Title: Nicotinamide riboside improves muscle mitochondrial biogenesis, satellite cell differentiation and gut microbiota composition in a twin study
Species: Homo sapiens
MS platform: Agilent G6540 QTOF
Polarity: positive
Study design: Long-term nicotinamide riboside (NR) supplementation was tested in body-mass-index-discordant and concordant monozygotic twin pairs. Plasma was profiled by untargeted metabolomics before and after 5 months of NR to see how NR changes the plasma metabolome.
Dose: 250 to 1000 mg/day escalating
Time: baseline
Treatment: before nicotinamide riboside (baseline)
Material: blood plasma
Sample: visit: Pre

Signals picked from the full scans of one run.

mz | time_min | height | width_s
1194.820 | 0.42 | 4.7e5 | 2
1221.828 | 0.42 | 1.8e4 | 2
1215.747 | 0.42 | 9.3e3 | 2
1192.800 | 0.42 | 7.4e3 | 2
1200.775 | 0.42 | 3.9e3 | 2
1210.813 | 0.42 | 3.7e3 | 2
1208.823 | 0.42 | 2.7e3 | 2
663.454 | 0.43 | 1.6e6 | 2
515.413 | 0.43 | 1.2e6 | 2
532.440 | 0.43 | 1.1e6 | 2
604.460 | 0.43 | 5.3e4 | 2
537.395 | 0.43 | 5.3e4 | 2
553.369 | 0.43 | 2.5e4 | 3
707.490 | 0.43 | 2.1e4 | 2
329.215 | 0.43 | 1.9e4 | 2
607.390 | 0.43 | 1.6e4 | 2
647.459 | 0.43 | 1.5e4 | 3
621.310 | 0.43 | 1.3e4 | 2
721.506 | 0.43 | 1.3e4 | 2
499.435 | 0.43 | 1.2e4 | 2
560.462 | 0.43 | 1.1e4 | 2
750.405 | 0.43 | 9.9e3 | 2
680.480 | 0.43 | 8.2e3 | 2
546.452 | 0.43 | 5.5e3 | 2
934.640 | 0.43 | 4.6e3 | 2
347.225 | 0.43 | 2.8e3 | 2
543.443 | 0.43 | 2.2e3 | 2
501.395 | 0.43 | 2.2e3 | 4
531.408 | 0.44 | 6.3e4 | 2
431.179 | 0.44 | 5.1e4 | 2
430.379 | 0.44 | 3.0e4 | 3
551.425 | 0.44 | 2.1e4 | 2
429.373 | 0.44 | 2.0e4 | 2
637.306 | 0.44 | 1.5e4 | 4
654.332 | 0.44 | 1.5e4 | 2
552.430 | 0.44 | 1.3e4 | 2
570.446 | 0.44 | 1.2e4 | 4
473.318 | 0.44 | 1.2e4 | 2
566.410 | 0.44 | 9.2e3 | 2
565.405 | 0.44 | 7.1e3 | 2
550.417 | 0.44 | 6.8e3 | 2
549.410 | 0.44 | 5.7e3 | 2
369.351 | 0.44 | 5.4e3 | 3
279.160 | 0.44 | 3.4e3 | 4
391.284 | 0.44 | 2.7e3 | 2
338.343 | 0.45 | 6.8e5 | 2
226.181 | 0.45 | 5.5e4 | 2
228.196 | 0.45 | 5.0e4 | 4
622.309 | 0.45 | 4.3e4 | 3
244.191 | 0.45 | 2.3e4 | 2
714.370 | 0.45 | 1.2e4 | 2
742.403 | 0.45 | 1.0e4 | 2
208.170 | 0.45 | 9.3e3 | 2
399.251 | 0.45 | 7.9e3 | 2
366.373 | 0.45 | 7.9e3 | 4
728.385 | 0.45 | 4.9e3 | 2
694.330 | 0.45 | 4.9e3 | 2
530.312 | 0.45 | 4.8e3 | 2
588.349 | 0.45 | 4.7e3 | 2
401.342 | 0.45 | 4.6e3 | 2
342.192 | 0.45 | 3.0e3 | 2
896.299 | 0.45 | 2.9e3 | 2
630.330 | 0.45 | 2.5e3 | 4
718.402 | 0.45 | 2.5e3 | 3
639.191 | 0.45 | 2.4e3 | 2
568.298 | 0.46 | 2.5e6 | 2
585.272 | 0.46 | 2.0e6 | 2
584.264 | 0.46 | 1.4e5 | 3
640.319 | 0.46 | 1.3e5 | 2
299.140 | 0.46 | 1.3e5 | 2
816.424 | 0.46 | 7.0e4 | 2
392.192 | 0.46 | 7.0e4 | 2
577.483 | 0.46 | 3.5e4 | 2
312.160 | 0.46 | 3.5e4 | 2
581.240 | 0.46 | 3.2e4 | 2
177.055 | 0.46 | 2.6e4 | 3
223.097 | 0.46 | 2.2e4 | 2
583.255 | 0.46 | 2.2e4 | 2
281.248 | 0.46 | 2.1e4 | 2
336.326 | 0.46 | 2.1e4 | 2
575.467 | 0.46 | 2.1e4 | 2
595.494 | 0.46 | 1.9e4 | 2
595.308 | 0.46 | 1.7e4 | 2
436.219 | 0.46 | 1.4e4 | 2
279.233 | 0.46 | 1.3e4 | 2
589.228 | 0.46 | 1.0e4 | 2
283.109 | 0.46 | 9.9e3 | 2
464.213 | 0.46 | 9.9e3 | 2
380.337 | 0.46 | 9.3e3 | 3
593.479 | 0.46 | 9.1e3 | 2
524.272 | 0.46 | 9.1e3 | 2
284.127 | 0.46 | 8.8e3 | 2
573.454 | 0.46 | 8.2e3 | 2
386.218 | 0.46 | 7.6e3 | 2
352.322 | 0.46 | 7.4e3 | 2
149.024 | 0.46 | 7.3e3 | 3
297.243 | 0.46 | 6.8e3 | 4
450.234 | 0.46 | 6.7e3 | 2
99.044 | 0.46 | 6.6e3 | 2
591.463 | 0.46 | 6.4e3 | 2
354.337 | 0.46 | 5.5e3 | 2
557.455 | 0.46 | 5.2e3 | 3
475.297 | 0.46 | 5.1e3 | 4
888.447 | 0.46 | 5.1e3 | 2
1223.454 | 0.46 | 5.0e3 | 2
712.340 | 0.46 | 4.8e3 | 2
607.254 | 0.46 | 4.5e3 | 3
619.494 | 0.46 | 4.5e3 | 2
623.228 | 0.46 | 4.3e3 | 3
334.311 | 0.46 | 4.3e3 | 2
401.268 | 0.46 | 4.1e3 | 2
414.322 | 0.46 | 3.8e3 | 2
519.407 | 0.46 | 3.8e3 | 2
617.476 | 0.46 | 3.6e3 | 2
347.171 | 0.46 | 2.9e3 | 2
277.217 | 0.46 | 2.8e3 | 3
209.155 | 0.46 | 2.7e3 | 2
1222.448 | 0.46 | 2.7e3 | 2
589.448 | 0.46 | 2.5e3 | 4
523.435 | 0.46 | 2.5e3 | 2
368.317 | 0.46 | 2.5e3 | 3
397.236 | 0.46 | 2.4e3 | 2
641.547 | 0.46 | 2.3e3 | 2
256.228 | 0.46 | 2.2e3 | 5
286.145 | 0.47 | 4.5e5 | 2
320.171 | 0.47 | 9.1e4 | 2
198.185 | 0.47 | 3.9e4 | 2
424.364 | 0.47 | 1.3e4 | 2
468.390 | 0.47 | 1.2e4 | 3
521.420 | 0.47 | 8.7e3 | 2
163.076 | 0.47 | 8.0e3 | 3
459.249 | 0.47 | 7.7e3 | 2
295.227 | 0.47 | 7.4e3 | 2
556.297 | 0.47 | 6.8e3 | 2
698.359 | 0.47 | 5.6e3 | 2
201.055 | 0.47 | 5.6e3 | 2
496.276 | 0.47 | 5.0e3 | 2
458.349 | 0.47 | 4.6e3 | 2
303.144 | 0.47 | 3.7e3 | 3
540.301 | 0.47 | 3.6e3 | 2
313.237 | 0.47 | 3.3e3 | 3
541.295 | 0.47 | 3.1e3 | 2
474.270 | 0.47 | 2.5e3 | 2
363.311 | 0.47 | 2.4e3 | 4
415.212 | 0.48 | 5.8e4 | 2
432.238 | 0.48 | 3.0e4 | 2
315.135 | 0.48 | 2.2e4 | 4
239.129 | 0.48 | 9.6e3 | 2
183.078 | 0.48 | 9.5e3 | 3
512.416 | 0.48 | 8.1e3 | 4
351.264 | 0.48 | 7.6e3 | 2
556.442 | 0.48 | 5.0e3 | 4
672.379 | 0.48 | 4.6e3 | 2
628.353 | 0.48 | 4.1e3 | 2
315.195 | 0.48 | 4.0e3 | 2
600.468 | 0.48 | 3.4e3 | 4
417.338 | 0.48 | 2.5e3 | 2
325.207 | 0.48 | 2.5e3 | 2
119.085 | 0.48 | 2.3e3 | 2
446.248 | 0.48 | 2.3e3 | 2
207.159 | 0.49 | 1.6e5 | 2
387.193 | 0.49 | 7.8e4 | 2
224.186 | 0.49 | 2.5e4 | 2
131.107 | 0.49 | 2.0e4 | 2
430.244 | 0.49 | 1.7e4 | 3
73.064 | 0.49 | 1.5e4 | 2
431.316 | 0.49 | 1.1e4 | 2
200.165 | 0.49 | 1.1e4 | 2
760.429 | 0.49 | 5.2e3 | 2
117.091 | 0.49 | 3.4e3 | 4
512.271 | 0.49 | 2.6e3 | 7
752.372 | 0.49 | 2.5e3 | 4
644.493 | 0.49 | 2.2e3 | 5
182.058 | 0.50 | 1.9e4 | 2
165.031 | 0.50 | 1.1e4 | 2
338.181 | 0.50 | 8.8e3 | 2
591.318 | 0.50 | 4.3e3 | 2
406.207 | 0.50 | 3.6e3 | 3
514.286 | 0.51 | 8.3e4 | 2
249.134 | 0.51 | 3.4e4 | 2
655.316 | 0.51 | 1.3e4 | 2
762.412 | 0.51 | 6.3e3 | 2
713.422 | 0.51 | 3.8e3 | 2
322.185 | 0.51 | 3.5e3 | 2
268.174 | 0.51 | 3.0e3 | 2
536.271 | 0.51 | 2.3e3 | 3
266.160 | 0.52 | 3.4e4 | 2
547.219 | 0.52 | 1.5e4 | 3
251.186 | 0.52 | 1.1e4 | 2
136.112 | 0.52 | 7.2e3 | 12
354.100 | 0.52 | 4.1e3 | 2
285.124 | 0.52 | 3.8e3 | 3
244.191 | 0.53 | 1.6e4 | 2
301.119 | 0.53 | 7.2e3 | 4
468.440 | 0.53 | 6.8e3 | 2
153.127 | 0.53 | 2.5e3 | 2
440.409 | 0.54 | 9.1e3 | 2
318.133 | 0.54 | 5.4e3 | 2
396.223 | 0.54 | 3.6e3 | 2
211.144 | 0.54 | 2.6e3 | 2
195.088 | 0.55 | 8.5e4 | 2
363.217 | 0.55 | 1.9e4 | 2
289.119 | 0.55 | 1.3e4 | 2
193.144 | 0.55 | 5.5e3 | 3
257.222 | 0.55 | 4.0e3 | 3
198.053 | 0.56 | 2.7e4 | 2
181.026 | 0.56 | 1.9e4 | 2
197.129 | 0.56 | 5.9e3 | 2
225.064 | 0.56 | 5.5e3 | 2
370.209 | 0.56 | 4.7e3 | 2
593.335 | 0.57 | 1.5e4 | 2
595.349 | 0.57 | 8.8e3 | 2
319.130 | 0.57 | 2.6e3 | 5
442.162 | 0.58 | 1.3e4 | 2
114.091 | 0.59 | 2.3e6 | 2
227.176 | 0.59 | 2.7e5 | 2
69.070 | 0.59 | 5.2e3 | 2
79.054 | 0.59 | 4.9e3 | 2
96.081 | 0.59 | 4.1e3 | 2
776.540 | 0.59 | 4.0e3 | 2
478.198 | 0.59 | 3.8e3 | 2
237.125 | 0.59 | 2.4e3 | 2
583.255 | 0.60 | 6.3e4 | 4
220.147 | 0.60 | 6.5e3 | 2
133.076 | 0.60 | 6.1e3 | 2
210.222 | 0.60 | 5.1e3 | 2
582.245 | 0.60 | 3.0e3 | 2
1167.517 | 0.60 | 2.9e3 | 4
333.145 | 0.61 | 3.8e4 | 4
349.140 | 0.61 | 1.1e4 | 3
325.172 | 0.62 | 2.3e5 | 2
284.171 | 0.62 | 8.7e3 | 2
267.144 | 0.62 | 8.3e3 | 2
341.166 | 0.62 | 7.2e3 | 2
460.275 | 0.63 | 1.5e4 | 2
631.238 | 0.63 | 5.5e3 | 3
665.246 | 0.64 | 6.3e4 | 3
166.159 | 0.64 | 9.9e3 | 2
144.982 | 0.64 | 8.2e3 | 5
144.175 | 0.64 | 5.2e3 | 2
587.276 | 0.64 | 4.3e3 | 4
144.102 | 0.64 | 3.5e3 | 2
589.301 | 0.64 | 2.8e3 | 2
647.236 | 0.64 | 2.7e3 | 6
687.227 | 0.64 | 2.5e3 | 2
649.251 | 0.64 | 2.4e3 | 4
100.076 | 0.65 | 1.0e5 | 2
874.667 | 0.65 | 5.5e3 | 2
876.683 | 0.65 | 4.6e3 | 2
599.251 | 0.65 | 3.7e3 | 2
709.283 | 0.65 | 3.3e3 | 2
184.206 | 0.65 | 3.1e3 | 3
873.655 | 0.65 | 2.3e3 | 2
818.608 | 0.66 | 1.6e5 | 2
790.577 | 0.66 | 1.1e5 | 2
854.571 | 0.66 | 3.4e4 | 2
816.592 | 0.66 | 3.2e4 | 2
856.584 | 0.66 | 2.0e4 | 2
860.618 | 0.66 | 1.3e4 | 2
858.600 | 0.66 | 1.3e4 | 2
862.632 | 0.66 | 1.2e4 | 2
846.637 | 0.66 | 1.1e4 | 2
850.667 | 0.66 | 1.0e4 | 3
228.233 | 0.66 | 8.4e3 | 3
844.622 | 0.66 | 6.6e3 | 2
842.609 | 0.66 | 2.8e3 | 2
810.600 | 0.67 | 1.1e6 | 2
834.603 | 0.67 | 7.1e5 | 2
794.608 | 0.67 | 3.8e5 | 2
832.587 | 0.67 | 3.5e5 | 2
766.577 | 0.67 | 2.9e5 | 2
768.589 | 0.67 | 2.4e5 | 2
830.571 | 0.67 | 7.8e4 | 2
130.159 | 0.67 | 4.3e4 | 2
764.559 | 0.67 | 2.1e4 | 2
311.156 | 0.67 | 1.5e4 | 2
828.554 | 0.67 | 6.2e3 | 2
782.568 | 0.68 | 3.1e6 | 2
806.569 | 0.68 | 3.0e6 | 2
808.583 | 0.68 | 1.2e6 | 4
1590.141 | 0.68 | 1.6e5 | 2
804.552 | 0.68 | 8.3e4 | 2
742.572 | 0.68 | 6.5e4 | 2
1575.154 | 0.68 | 1.5e4 | 2
1550.141 | 0.68 | 1.5e4 | 2
1579.174 | 0.68 | 8.6e3 | 3
181.072 | 0.68 | 5.9e3 | 4
784.582 | 0.69 | 1.9e6 | 2
786.598 | 0.69 | 1.1e6 | 3
1564.128 | 0.69 | 1.4e5 | 2
778.536 | 0.69 | 3.5e4 | 2
426.356 | 0.69 | 1.7e4 | 3
1526.132 | 0.69 | 8.5e3 | 2
1555.156 | 0.69 | 7.7e3 | 2
1524.128 | 0.69 | 4.4e3 | 2
428.372 | 0.69 | 3.2e3 | 2
758.569 | 0.70 | 6.1e6 | 2
756.553 | 0.70 | 4.3e5 | 2
1516.130 | 0.70 | 3.2e5 | 2
1540.128 | 0.70 | 1.8e5 | 2
772.585 | 0.70 | 7.3e4 | 2
1514.112 | 0.70 | 5.2e4 | 2
754.536 | 0.70 | 4.8e4 | 2
1538.111 | 0.70 | 3.9e4 | 2
1490.111 | 0.70 | 3.1e4 | 2
184.074 | 0.70 | 2.6e4 | 3
1547.170 | 0.70 | 2.3e4 | 2
400.341 | 0.70 | 1.4e4 | 2
1530.142 | 0.70 | 1.1e4 | 3
1512.096 | 0.70 | 1.1e4 | 2
1502.122 | 0.70 | 1.1e4 | 2
1528.139 | 0.70 | 8.9e3 | 2
1505.133 | 0.70 | 6.4e3 | 2
1537.101 | 0.70 | 5.6e3 | 2
125.000 | 0.70 | 5.0e3 | 3
1500.122 | 0.70 | 3.5e3 | 2
716.555 | 0.70 | 2.9e3 | 4
732.553 | 0.71 | 2.4e5 | 2
730.538 | 0.71 | 1.9e5 | 2
706.537 | 0.71 | 6.2e4 | 2
185.129 | 0.71 | 3.2e4 | 2
195.123 | 0.71 | 2.7e4 | 4
704.522 | 0.71 | 2.5e4 | 2
1488.097 | 0.71 | 1.8e4 | 2
720.553 | 0.71 | 1.1e4 | 2
822.570 | 0.71 | 7.5e3 | 2
1464.097 | 0.71 | 6.5e3 | 2
398.326 | 0.71 | 6.5e3 | 2
1462.081 | 0.71 | 4.1e3 | 2
729.526 | 0.71 | 3.8e3 | 2
824.578 | 0.71 | 3.7e3 | 2
212.148 | 0.71 | 3.6e3 | 4
1466.105 | 0.71 | 3.5e3 | 2
123.055 | 0.71 | 2.8e3 | 4
1436.068 | 0.71 | 2.6e3 | 2
126.091 | 0.71 | 2.5e3 | 2
370.295 | 0.72 | 3.7e4 | 2
678.506 | 0.72 | 2.6e4 | 2
1342.834 | 0.72 | 2.4e4 | 2
750.543 | 0.72 | 2.0e4 | 2
316.212 | 0.72 | 1.4e4 | 2
372.311 | 0.72 | 1.3e4 | 2
122.096 | 0.72 | 8.9e3 | 13
749.532 | 0.72 | 8.1e3 | 2
358.294 | 0.72 | 6.9e3 | 2
151.096 | 0.72 | 6.8e3 | 3
392.280 | 0.72 | 5.0e3 | 2
1508.104 | 0.72 | 4.6e3 | 2
802.593 | 0.72 | 3.5e3 | 3
168.123 | 0.72 | 3.1e3 | 2
1535.125 | 0.72 | 2.4e3 | 4
791.565 | 0.72 | 2.3e3 | 4
585.272 | 0.73 | 1.2e5 | 2
184.170 | 0.73 | 1.8e4 | 2
368.280 | 0.73 | 1.5e4 | 2
724.527 | 0.73 | 1.2e4 | 2
570.309 | 0.73 | 1.2e4 | 2
464.387 | 0.73 | 7.8e3 | 2
1366.834 | 0.73 | 6.8e3 | 2
650.477 | 0.73 | 6.6e3 | 2
726.541 | 0.73 | 5.0e3 | 2
583.254 | 0.73 | 4.8e3 | 2
174.149 | 0.73 | 4.8e3 | 2
1390.834 | 0.73 | 3.3e3 | 2
722.517 | 0.73 | 2.2e3 | 2
344.280 | 0.74 | 2.4e4 | 3
114.091 | 0.74 | 1.2e4 | 8
766.561 | 0.74 | 1.1e4 | 5
356.280 | 0.74 | 7.0e3 | 4
599.390 | 0.74 | 4.5e3 | 3
622.445 | 0.74 | 4.1e3 | 2
206.139 | 0.74 | 3.9e3 | 3
297.140 | 0.74 | 3.6e3 | 2
142.159 | 0.74 | 3.1e3 | 3
300.200 | 0.74 | 2.3e3 | 3
764.524 | 0.75 | 2.9e4 | 3
776.578 | 0.75 | 8.6e3 | 3
366.265 | 0.75 | 3.7e3 | 3
136.112 | 0.75 | 3.7e3 | 16
1522.090 | 0.75 | 2.7e3 | 2
342.264 | 0.76 | 2.7e4 | 2
300.290 | 0.76 | 8.3e3 | 2
740.523 | 0.76 | 7.8e3 | 2
138.128 | 0.76 | 6.4e3 | 2
796.529 | 0.76 | 3.1e3 | 8
424.363 | 0.76 | 2.7e3 | 153
350.327 | 0.76 | 2.4e3 | 20
330.264 | 0.77 | 2.9e3 | 4
302.305 | 0.77 | 2.5e3 | 3
125.107 | 0.78 | 2.6e3 | 6
139.050 | 0.78 | 2.4e3 | 2
716.527 | 0.79 | 3.2e3 | 3
663.454 | 0.79 | 2.9e3 | 19
416.352 | 0.80 | 8.1e3 | 2
468.389 | 0.80 | 2.5e3 | 50
328.249 | 0.81 | 2.9e4 | 4
153.066 | 0.82 | 7.6e4 | 4
316.249 | 0.82 | 5.2e4 | 4
338.342 | 0.82 | 1.2e4 | 34
140.143 | 0.84 | 1.3e4 | 4
